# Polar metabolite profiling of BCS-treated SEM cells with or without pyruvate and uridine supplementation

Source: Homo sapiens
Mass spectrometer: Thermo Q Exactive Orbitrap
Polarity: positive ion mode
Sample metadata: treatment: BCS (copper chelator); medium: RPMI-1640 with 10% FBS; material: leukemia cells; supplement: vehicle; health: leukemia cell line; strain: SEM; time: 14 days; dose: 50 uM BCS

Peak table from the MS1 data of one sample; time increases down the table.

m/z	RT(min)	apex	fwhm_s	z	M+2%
129.018	8.39	5.0e5	7	-	-
393.048	8.39	5.0e5	13	-	-
128.034	8.39	4.6e5	10	-	-
224.076	8.39	4.5e5	10	-	-
287.042	8.39	4.3e5	15	-	-
189.039	8.39	3.8e5	9	-	-
157.013	8.39	3.6e5	10	-	-
707.068	8.39	3.5e5	13	-	-
162.039	8.39	3.3e5	10	-	-
215.066	8.39	3.2e5	10	-	-
181.037	8.39	3.1e5	15	-	-
395.044	8.39	3.0e5	12	-	-
168.011	8.39	3.0e5	12	-	-
450.045	8.39	2.8e5	15	-	-
503.049	8.39	2.6e5	12	-	-
344.039	8.39	2.4e5	12	-	-
721.048	8.39	2.3e5	13	-	-
194.084	8.39	2.1e5	22	-	-
158.044	8.39	2.0e5	9	-	-
293.097	8.39	1.9e5	16	-	-
495.061	8.39	1.8e5	12	-	-
207.061	8.39	1.7e5	18	-	-
215.016	8.39	1.6e5	9	-	-
359.011	8.39	1.5e5	9	-	-
228.071	8.39	1.5e5	6	-	-
289.039	8.39	1.5e5	13	-	-
118.050	8.39	1.4e5	10	-	-
79.228	8.39	1.4e5	13	-	-
140.034	8.39	1.4e5	7	-	-
314.033	8.39	1.3e5	9	-	-
189.050	8.39	1.3e5	12	-	-
289.054	8.39	1.3e5	10	-	-
660.058	8.39	1.2e5	12	-	-
143.033	8.39	1.2e5	6	-	-
607.056	8.39	1.2e5	12	-	-
397.041	8.39	1.2e5	12	-	-
174.033	8.39	1.1e5	6	-	-
230.989	8.39	1.1e5	7	-	-
79.450	8.39	1.1e5	13	-	-
132.029	8.39	1.1e5	10	-	-
200.037	8.39	9.5e4	21	-	-
662.055	8.39	9.4e4	13	-	-
217.081	8.39	9.1e4	19	-	-
101.023	8.39	9.0e4	6	-	-
305.057	8.39	8.7e4	16	-	-
174.076	8.39	8.5e4	9	-	-
115.039	8.39	8.4e4	13	-	-
322.075	8.39	8.4e4	12	-	-
134.018	8.39	8.4e4	7	-	-
216.086	8.39	8.1e4	10	-	-
105.074	8.39	7.7e4	33	-	-
336.324	8.39	7.7e4	13	-	-
79.672	8.39	7.3e4	9	-	-
276.194	8.39	7.1e4	24	-	-
154.086	8.39	7.0e4	30	-	-
163.071	8.39	6.8e4	14	-	-
143.045	8.39	6.7e4	21	-	-
244.117	8.39	6.4e4	15	-	-
247.043	8.41	4.8e5	13	-	-
257.076	8.41	4.6e5	14	-	-
233.076	8.41	4.5e5	39	-	-
176.055	8.41	3.5e5	9	-	-
250.987	8.41	3.2e5	32	-	-
236.013	8.41	2.5e5	15	-	-
364.066	8.41	1.9e5	6	-	-
235.091	8.41	1.9e5	12	-	-
189.984	8.41	1.9e5	12	-	-
406.129	8.41	1.7e5	15	-	-
203.052	8.41	1.2e5	8	-	-
278.086	8.41	1.2e5	22	-	-
296.096	8.41	1.1e5	15	-	-
301.076	8.41	1.0e5	14	-	-
241.059	8.41	1.0e5	19	-	-
168.068	8.41	1.0e5	29	-	-
202.071	8.41	1.0e5	10	-	-
268.102	8.41	9.8e4	12	-	-
220.081	8.41	9.6e4	21	-	-
285.093	8.41	9.1e4	21	-	-
386.047	8.41	9.1e4	7	-	-
222.112	8.41	8.8e4	74	-	-
284.098	8.41	8.2e4	62	-	-
327.077	8.41	8.0e4	14	-	-
343.003	8.41	7.3e4	9	-	-
259.091	8.41	7.2e4	9	-	-
788.608	8.41	6.5e4	8	-	-
211.096	8.41	6.5e4	18	-	-
266.087	8.41	6.4e4	9	-	-
193.133	8.41	6.4e4	15	-	-
260.075	8.41	6.3e4	24	-	-
391.126	8.41	5.9e4	11	-	-
141.091	8.41	5.4e4	20	-	-
246.000	8.44	3.1e5	30	-	-
230.005	8.44	2.4e5	21	-	-
182.027	8.44	1.7e5	57	-	-
409.075	8.44	1.5e5	9	-	-
162.076	8.44	1.4e5	35	-	-
415.026	8.44	1.4e5	9	-	-
319.062	8.44	1.1e5	16	-	-
291.068	8.44	9.9e4	17	-	-
301.051	8.44	7.9e4	26	-	-
285.057	8.44	7.9e4	8	-	-
432.053	8.44	7.7e4	8	-	-
174.997	8.44	7.5e4	29	-	-
168.123	8.44	6.5e4	45	-	-
134.081	8.46	2.0e5	12	-	-
319.075	8.46	1.5e5	9	-	-
146.081	8.46	1.1e5	21	-	-
236.149	8.46	8.1e4	14	-	-
277.102	8.49	7.5e4	26	-	-
236.112	8.49	6.6e4	14	-	-
192.086	8.51	2.3e5	15	-	-
284.196	8.51	5.4e4	20	-	-
666.128	8.54	4.3e5	12	1	-
688.106	8.54	7.4e4	9	-	-
314.083	8.57	3.8e5	11	1	-
247.139	8.57	3.2e5	14	-	-
322.105	8.57	1.6e5	12	-	-
330.057	8.57	6.3e4	9	-	-
230.113	8.57	5.5e4	15	-	-
332.074	8.57	5.3e4	11	-	-
261.120	8.57	4.6e4	15	-	-
123.988	8.59	1.8e5	14	-	-
367.091	8.59	1.3e5	24	-	-
185.128	8.59	9.5e4	42	-	-
143.995	8.59	6.4e4	15	-	-
307.025	8.59	5.1e4	12	-	-
563.107	8.62	2.4e5	12	1	-
219.097	8.62	2.1e5	15	-	-
185.963	8.62	1.7e5	15	-	-
187.107	8.62	1.0e5	11	-	-
346.122	8.62	7.4e4	8	-	-
184.180	8.62	5.7e4	29	-	-
252.143	8.62	4.5e4	20	-	-
191.102	8.64	1.8e5	9	-	-
344.106	8.64	1.5e5	11	-	-
205.118	8.64	1.4e5	9	-	-
176.139	8.64	5.9e4	23	-	-
120.060	8.64	5.8e4	6	-	-
190.049	8.64	5.5e4	33	-	-
309.040	8.64	4.4e4	17	-	-
329.117	8.64	4.2e4	9	-	-
293.083	8.64	4.0e4	14	-	-
203.066	8.67	4.7e5	11	-	-
327.102	8.67	1.2e5	9	-	-
225.048	8.67	6.9e4	9	-	-
316.117	8.67	5.0e4	6	-	-
185.164	8.67	4.5e4	26	-	-
247.092	8.69	5.8e5	8	-	-
274.091	8.69	5.3e5	15	1	-
231.097	8.69	4.0e5	21	-	-
88.112	8.69	2.0e5	15	-	-
311.107	8.69	1.5e5	12	1	-
427.097	8.69	1.5e5	6	-	-
409.087	8.69	1.4e5	6	-	-
185.092	8.69	1.4e5	11	-	-
125.071	8.69	1.2e5	104	-	-
348.067	8.69	1.2e5	14	-	-
201.087	8.69	9.7e4	9	-	-
146.117	8.69	8.7e4	8	-	-
131.162	8.69	7.1e4	32	-	-
206.102	8.69	7.0e4	15	-	-
429.169	8.69	6.1e4	8	-	-
143.081	8.69	5.7e4	12	-	-
581.007	8.69	5.5e4	9	-	-
158.165	8.69	5.3e4	29	-	-
193.154	8.69	5.2e4	26	-	-
162.997	8.69	4.6e4	24	-	-
127.061	8.69	4.0e4	26	-	-
292.102	8.72	3.9e5	15	-	-
124.072	8.72	1.6e5	11	-	-
196.064	8.72	1.5e5	11	-	-
164.066	8.72	1.1e5	29	-	-
120.061	8.72	6.2e4	9	-	-
198.042	8.72	5.9e4	6	-	-
159.051	8.72	5.9e4	18	-	-
352.319	8.72	5.6e4	30	-	-
354.075	8.72	5.0e4	10	-	-
156.101	8.72	4.0e4	29	-	-
97.991	8.72	4.0e4	26	-	-
370.986	8.72	3.8e4	12	-	-
139.123	8.74	2.9e5	105	-	-
132.059	8.74	2.8e5	15	-	-
211.018	8.74	9.3e4	10	-	-
132.057	8.74	8.7e4	16	-	-
81.044	8.74	5.2e4	29	-	-
384.293	8.74	4.1e4	24	-	-
159.157	8.74	4.0e4	26	-	-
611.178	8.74	3.7e4	18	-	-
90.055	8.77	3.9e5	4	-	-
196.073	8.77	1.8e5	26	-	-
328.112	8.77	1.1e5	9	-	-
401.211	8.77	1.0e5	21	-	-
293.009	8.77	7.7e4	9	-	-
255.008	8.77	7.5e4	24	-	-
179.037	8.77	7.2e4	10	-	-
722.503	8.77	7.1e4	23	-	-
317.180	8.77	6.5e4	12	-	-
73.065	8.77	6.0e4	32	-	-
457.302	8.77	6.0e4	27	-	-
200.128	8.77	5.7e4	30	-	-
582.986	8.77	5.6e4	12	-	-
304.247	8.77	5.6e4	23	-	-
455.140	8.77	5.5e4	10	-	-
538.161	8.77	5.0e4	23	-	-
95.060	8.77	4.9e4	21	-	-
198.185	8.77	4.7e4	17	-	-
196.126	8.77	4.2e4	29	-	-
245.193	8.77	4.1e4	9	-	-
107.070	8.77	4.0e4	27	-	-
134.117	8.77	3.9e4	20	-	-
87.091	8.77	3.7e4	18	-	-
114.055	8.79	5.9e5	16	-	-
164.090	8.79	5.9e5	19	-	-
157.073	8.79	1.9e5	13	-	-
146.165	8.79	1.9e5	50	-	-
167.092	8.79	1.2e5	12	-	-
237.169	8.79	7.6e4	39	-	-
138.066	8.79	7.6e4	9	-	-
82.052	8.79	7.6e4	10	-	-
218.110	8.79	7.5e4	43	-	-
256.175	8.79	7.2e4	32	-	-
210.042	8.79	6.7e4	10	-	-
143.154	8.79	6.5e4	32	-	-
249.184	8.79	6.3e4	30	-	-
117.091	8.79	6.0e4	33	-	-
363.170	8.79	5.3e4	23	-	-
138.091	8.79	5.2e4	29	-	-
358.366	8.79	4.9e4	21	-	-
174.112	8.79	4.8e4	20	-	-
794.503	8.79	4.6e4	9	-	-
376.074	8.79	4.3e4	6	-	-
237.195	8.79	4.0e4	20	-	-
109.101	8.79	3.9e4	23	-	-
287.220	8.79	3.9e4	13	-	-
176.091	8.82	4.9e5	10	-	-
94.062	8.82	3.8e5	4	-	-
358.070	8.82	1.7e5	13	-	-
366.130	8.82	1.5e5	9	-	-
332.145	8.82	1.2e5	15	-	-
117.075	8.82	1.0e5	13	-	-
187.069	8.82	9.0e4	9	-	-
461.356	8.82	8.3e4	29	-	-
118.122	8.82	7.5e4	33	-	-
203.175	8.82	7.1e4	36	-	-
178.058	8.82	6.4e4	9	-	-
117.082	8.82	6.3e4	13	-	-
370.195	8.82	5.1e4	13	-	-
121.086	8.82	5.0e4	30	-	-
240.107	8.82	4.6e4	24	-	-
178.107	8.82	4.3e4	26	-	-
279.092	8.82	4.2e4	27	-	-
279.179	8.82	4.1e4	26	-	-
195.137	8.82	4.0e4	17	-	-
133.062	8.84	2.8e5	16	-	-
133.073	8.84	2.8e5	6	-	-
371.039	8.84	2.7e5	12	-	-
375.196	8.84	1.6e5	13	-	-
343.151	8.84	1.1e5	13	-	-
133.085	8.84	5.7e4	26	-	-
75.055	8.84	5.0e4	15	-	-
256.092	8.84	4.4e4	12	-	-
322.123	8.84	4.3e4	9	-	-
124.999	8.87	2.1e5	6	-	-
135.095	8.87	1.8e5	13	-	-
120.044	8.87	1.0e5	4	-	-
665.160	8.87	6.1e4	6	-	-
300.200	8.87	6.0e4	27	-	-
280.161	8.87	5.9e4	26	-	-
647.453	8.87	5.4e4	33	-	-
166.094	8.87	4.8e4	10	-	-
123.040	8.89	1.9e5	32	-	-
284.105	8.89	1.8e5	7	-	-
377.049	8.89	1.1e5	24	-	-
290.133	8.89	1.1e5	13	-	-
114.066	8.89	9.4e4	15	-	-
100.075	8.89	6.7e4	32	-	-
434.332	8.89	6.5e4	32	-	-
463.144	8.89	5.6e4	6	-	-
431.381	8.89	5.1e4	29	-	-
141.138	8.89	4.9e4	29	-	-
173.164	8.89	4.9e4	27	-	-
128.143	8.92	4.0e5	63	-	-
175.072	8.92	3.1e5	10	-	-
294.108	8.92	2.9e5	9	1	-
362.082	8.92	2.2e5	6	-	-
296.064	8.92	1.2e5	7	-	-
149.117	8.92	9.2e4	164	-	-
229.117	8.92	8.8e4	50	-	-
176.080	8.92	7.6e4	6	-	-
612.164	8.92	7.5e4	6	-	-
460.201	8.92	7.4e4	36	-	-
151.111	8.92	4.5e4	30	-	-
203.061	8.92	3.9e4	12	-	-
297.091	8.94	1.4e5	6	-	-
120.044	8.94	1.4e5	10	-	-
309.128	8.94	1.2e5	10	-	-
331.000	8.94	1.1e5	219	-	-
688.106	8.94	1.1e5	6	-	-
290.268	8.94	6.8e4	35	-	-
178.159	8.94	6.1e4	32	-	-
442.126	8.97	4.8e5	4	-	-
259.107	8.97	3.7e5	9	-	-
441.128	8.97	2.7e5	4	-	-
98.984	8.97	1.8e5	9	-	-
159.051	8.97	1.5e5	4	-	-
71.073	8.97	1.1e5	7	-	-
95.101	8.97	1.1e5	15	-	-
184.073	8.99	5.0e5	13	-	-
214.032	8.99	4.4e5	7	-	-
297.056	8.99	3.6e5	9	-	-
273.017	8.99	3.3e5	7	-	-
209.076	8.99	3.2e5	27	-	-
266.086	8.99	3.0e5	13	-	-
84.042	8.99	2.0e5	15	-	-
230.095	8.99	1.8e5	10	-	-
508.052	8.99	1.6e5	7	-	-
86.096	8.99	1.6e5	9	-	-
758.072	8.99	1.5e5	12	-	-
248.016	8.99	1.5e5	6	-	-
415.061	8.99	1.5e5	16	-	-
127.019	8.99	1.2e5	18	-	-
633.062	8.99	1.2e5	13	-	-
292.971	8.99	1.2e5	32	-	-
294.080	8.99	9.6e4	12	-	-
544.173	8.99	8.7e4	16	-	-
415.006	8.99	7.7e4	13	-	-
610.177	8.99	7.6e4	34	-	-
163.977	8.99	6.9e4	10	-	-
417.065	8.99	6.9e4	12	-	-
773.067	9.02	5.5e5	10	1	41
398.030	9.02	4.7e5	12	1	-
523.046	9.02	4.7e5	12	1	17
249.107	9.02	4.5e5	34	-	-
146.044	9.02	4.2e5	15	-	-
376.049	9.02	3.7e5	10	-	-
278.085	9.02	3.7e5	22	-	-
208.044	9.02	2.9e5	16	-	-
173.055	9.02	2.7e5	15	-	-
736.094	9.02	2.5e5	10	-	-
293.097	9.02	2.2e5	22	-	-
270.053	9.02	2.0e5	9	-	-
345.054	9.02	1.7e5	10	-	-
305.057	9.02	1.6e5	13	-	-
101.016	9.02	1.5e5	19	-	-
487.072	9.02	1.4e5	15	-	-
263.075	9.02	1.4e5	12	-	-
504.552	9.02	1.4e5	9	-	-
250.091	9.02	1.3e5	18	-	-
155.045	9.02	1.2e5	12	-	-
449.048	9.02	1.1e5	9	-	-
83.270	9.02	9.5e4	34	-	-
208.063	9.02	9.5e4	6	-	-
296.096	9.02	8.9e4	16	-	-
883.087	9.02	8.5e4	7	-	-
287.047	9.02	8.4e4	9	-	-
180.086	9.02	8.2e4	18	-	-
173.091	9.02	6.7e4	7	-	-
101.015	9.02	6.7e4	12	-	-
74.013	9.02	6.6e4	7	-	-
228.231	9.02	6.4e4	36	-	-
213.093	9.02	6.1e4	18	-	-
156.029	9.04	4.9e5	13	-	-
190.034	9.04	4.5e5	16	-	-
231.097	9.04	4.1e5	16	-	-
626.074	9.04	3.9e5	7	-	-
611.080	9.04	2.9e5	13	-	-
168.011	9.04	2.7e5	13	-	-
127.021	9.04	2.1e5	9	-	-
203.066	9.04	1.8e5	16	-	-
275.086	9.04	1.7e5	15	-	-
751.085	9.04	1.7e5	7	-	-
240.047	9.04	1.7e5	29	-	-
388.032	9.04	1.4e5	9	-	-
284.096	9.04	1.3e5	21	-	-
215.066	9.04	1.3e5	12	-	-
488.232	9.04	1.2e5	10	-	-
164.055	9.04	1.1e5	9	-	-
539.020	9.04	9.3e4	12	-	-
760.574	9.04	8.4e4	16	-	-
465.012	9.04	7.6e4	10	-	-
183.101	9.04	6.2e4	35	-	-
144.982	9.07	5.9e5	16	-	-
387.034	9.07	5.3e5	7	2	-
167.048	9.07	4.3e5	12	-	-
351.054	9.07	2.8e5	19	-	-
218.065	9.07	2.4e5	16	-	-
146.980	9.07	2.3e5	25	-	-
143.048	9.07	1.5e5	13	-	-
237.107	9.07	1.3e5	15	-	-
182.026	9.07	1.1e5	18	-	-
131.033	9.07	9.5e4	10	-	-
201.025	9.07	8.2e4	9	-	-
115.123	9.07	8.2e4	41	-	-
288.118	9.07	6.8e4	12	-	-
414.058	9.09	3.0e5	18	-	-
97.028	9.09	3.0e5	10	-	-
108.011	9.09	2.8e5	12	-	-
177.031	9.09	2.5e5	12	-	-
362.019	9.09	2.0e5	15	-	-
195.052	9.09	1.9e5	7	-	-
